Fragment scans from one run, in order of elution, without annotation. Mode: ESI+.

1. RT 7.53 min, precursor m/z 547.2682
strong (>30%): 491.212 528.394 529.405
medium (5-30%): 184.081 293.191 487.337 530.371
weak (<5%): 437.247 488.463

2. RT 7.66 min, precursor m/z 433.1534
strong (>30%): 320.955 335.180 377.125 416.336
medium (5-30%): 171.191 215.173 223.076 245.004 279.091 281.245 313.358 326.820 398.387 415.305

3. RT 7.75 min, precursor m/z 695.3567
strong (>30%): 592.341 657.056 659.333 660.600 677.461 686.875
medium (5-30%): 184.121 475.300 566.010 591.488 638.359 639.323 676.424 678.494

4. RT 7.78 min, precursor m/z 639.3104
strong (>30%): 527.186 582.246 583.249
medium (5-30%): 393.086 394.090 395.092 526.184 639.312
weak (<5%): 337.024 338.027 470.122 471.123 525.177 581.244

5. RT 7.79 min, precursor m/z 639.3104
strong (>30%): 582.347 583.213
medium (5-30%): 581.540
weak (<5%): 526.219

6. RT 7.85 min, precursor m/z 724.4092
strong (>30%): 638.308
medium (5-30%): 325.237 637.370 659.287 660.343 706.548 707.569
weak (<5%): 636.674 663.217 665.557 667.128 693.898 713.747 716.001

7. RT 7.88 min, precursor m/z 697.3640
strong (>30%): 637.367 639.419 659.323 679.486 688.457
medium (5-30%): 184.208 325.355 623.459 638.481 641.173 658.410 660.445 667.488 680.622

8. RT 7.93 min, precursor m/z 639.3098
strong (>30%): 527.187 582.246 583.249
medium (5-30%): 393.087 394.090 395.091 526.184 639.312
weak (<5%): 337.024 338.028 470.122 471.122 525.180 581.245

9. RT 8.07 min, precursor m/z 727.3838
strong (>30%): 613.268 669.330
medium (5-30%): 128.953 369.183 557.206 610.322 611.328 670.335 727.386
weak (<5%): 104.107 614.274

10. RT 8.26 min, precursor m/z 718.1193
strong (>30%): 299.236
medium (5-30%): 127.910 184.073 190.774 302.247 340.886 438.160 439.158 449.492 551.045 588.784 659.285 660.289 693.512

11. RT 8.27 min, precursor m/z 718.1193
strong (>30%): 439.090 578.390
medium (5-30%): 438.217 659.390 700.522
weak (<5%): 302.246 504.370 633.332 658.380 660.252 682.392 699.368 701.587

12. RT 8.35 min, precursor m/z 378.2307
strong (>30%): 318.210 378.232
medium (5-30%): 336.221
weak (<5%): 98.975

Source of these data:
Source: Homo sapiens
Study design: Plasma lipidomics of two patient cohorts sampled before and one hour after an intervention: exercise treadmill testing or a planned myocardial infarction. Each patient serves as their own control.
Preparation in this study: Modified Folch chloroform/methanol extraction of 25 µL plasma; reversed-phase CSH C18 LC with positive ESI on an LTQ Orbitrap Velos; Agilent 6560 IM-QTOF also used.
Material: plasma
Extract: modified Folch chloroform/methanol
Method: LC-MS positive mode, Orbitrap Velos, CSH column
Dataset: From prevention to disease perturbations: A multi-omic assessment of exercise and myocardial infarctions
